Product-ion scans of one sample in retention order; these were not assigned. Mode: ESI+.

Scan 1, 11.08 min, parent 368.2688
(88.0800, 37) (88.1128, 999) (89.1162, 531)
(90.1212, 60) (101.0613, 27) (102.0929, 67)
(102.1293, 12) (199.9591, 74) (199.9676, 28)
(308.2689, 21) (323.3102, 95) (351.2342, 15)
(368.2669, 640)

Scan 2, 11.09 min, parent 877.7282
(265.2514, 19) (575.4981, 22) (576.5035, 38)
(577.5157, 487) (578.5211, 999) (579.5276, 40)
(580.5321, 38) (603.5327, 292) (604.5371, 637)
(860.7778, 47) (875.0134, 19)

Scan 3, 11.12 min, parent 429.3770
(71.0864, 66) (137.0981, 78) (149.0948, 81)
(159.1145, 49) (163.1098, 174) (165.0897, 999)
(173.0963, 44) (175.1086, 40) (177.0862, 90)
(177.1203, 66) (191.1038, 129) (205.1223, 198)
(219.1343, 105) (275.1979, 107) (317.2227, 40)
(317.2458, 45) (369.3542, 69) (371.1800, 43)
(373.3218, 43) (401.3399, 128) (411.3571, 68)
(411.3772, 68)

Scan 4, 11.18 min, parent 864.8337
(549.4783, 30) (551.5018, 23) (563.5399, 186)
(565.4929, 15) (565.5491, 850) (577.5209, 192)
(579.5339, 38) (591.5108, 13) (591.5698, 999)
(593.5909, 127) (605.5613, 28) (619.5930, 54)
(621.5996, 11) (647.6196, 26) (806.5682, 23)
(847.8046, 143) (847.8435, 72) (847.9016, 10)
(864.8341, 777)

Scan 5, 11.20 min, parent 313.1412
(65.0404, 31) (91.0552, 777) (105.0289, 35)
(121.0326, 28) (135.1222, 31) (149.0229, 999)
(170.1139, 24) (187.0300, 27) (205.0854, 284)
(217.1958, 26) (229.1557, 19) (239.0683, 28)
(253.0208, 42) (253.1823, 21) (253.2178, 32)
(263.2341, 20) (269.0278, 24) (269.0435, 31)
(281.2486, 21) (295.2207, 33) (296.1708, 20)
(313.1452, 429)

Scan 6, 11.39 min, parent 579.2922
(301.1410, 999) (579.2918, 178)

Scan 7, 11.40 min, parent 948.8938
(369.3547, 31) (549.4859, 23) (563.4862, 10)
(563.5067, 14) (577.5157, 31) (577.5408, 13)
(579.5463, 9) (591.5299, 13) (603.5735, 8)
(635.5905, 8) (647.6070, 10) (649.5969, 172)
(650.6101, 10) (651.6039, 120) (661.6136, 14)
(663.6176, 10) (675.6288, 101) (677.6368, 64)
(689.6390, 21) (691.6553, 11) (703.6519, 14)
(948.8860, 999)

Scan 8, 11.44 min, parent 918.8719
(369.3516, 5) (547.4762, 6) (549.4857, 7)
(575.5040, 81) (577.5161, 20) (603.5374, 20)
(613.8941, 33) (614.8985, 40) (617.5853, 32)
(619.5998, 300) (621.6184, 264) (643.5615, 7)
(645.6147, 488) (647.6337, 99) (673.6514, 37)
(901.8652, 68) (918.8724, 999)

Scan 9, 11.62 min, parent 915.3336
(59.0634, 23) (609.8774, 38) (610.8726, 182)
(611.8765, 209) (612.8880, 174) (613.8892, 37)
(615.5931, 14) (808.5614, 22) (830.6947, 16)
(830.7326, 68) (833.5712, 8) (833.6147, 32)
(854.8718, 10) (855.1844, 25) (855.2796, 16)
(855.7548, 51) (855.8314, 8) (857.5665, 8)
(857.7534, 14) (897.9457, 15) (897.9690, 17)
(915.3377, 999)

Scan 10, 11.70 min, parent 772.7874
(111.1165, 13) (125.1338, 25) (139.1463, 13)
(184.0719, 76) (279.2341, 32) (298.2768, 25)
(307.3364, 17) (475.4527, 26) (475.5256, 281)
(492.5517, 56) (531.5340, 16) (571.6075, 23)
(608.8970, 17) (643.6400, 31) (650.9175, 13)
(668.8377, 29) (671.5780, 45) (712.6938, 16)
(712.9557, 14) (754.8934, 31) (755.7667, 643)
(772.7921, 999)

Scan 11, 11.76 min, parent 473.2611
(59.0624, 160) (88.1113, 43) (102.1256, 17)
(183.0162, 13) (210.9969, 12) (226.9943, 28)
(227.0330, 11) (249.0311, 15) (295.1962, 13)
(301.1473, 52) (303.0202, 13) (303.1406, 13)
(378.9203, 43) (390.9906, 19) (394.8754, 15)
(412.9263, 15) (413.2719, 480) (414.2645, 75)
(415.2728, 30) (438.9311, 20) (456.4002, 21)
(473.2673, 999)

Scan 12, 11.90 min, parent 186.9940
(54.9393, 29) (85.9461, 57) (88.0212, 84)
(88.1129, 42) (95.0828, 28) (104.9927, 999)
(105.0323, 26) (113.9752, 59) (123.0815, 58)
(127.0858, 47) (127.1228, 30) (127.9562, 293)
(128.9559, 28) (129.0519, 25) (130.0627, 27)
(145.0960, 89) (145.9639, 135) (151.0759, 31)
(152.1118, 31) (169.0829, 73) (169.9659, 425)
(186.9930, 652)

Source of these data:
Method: reversed-phase LC-MS QTOF positive mode
Run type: pooled QC
Data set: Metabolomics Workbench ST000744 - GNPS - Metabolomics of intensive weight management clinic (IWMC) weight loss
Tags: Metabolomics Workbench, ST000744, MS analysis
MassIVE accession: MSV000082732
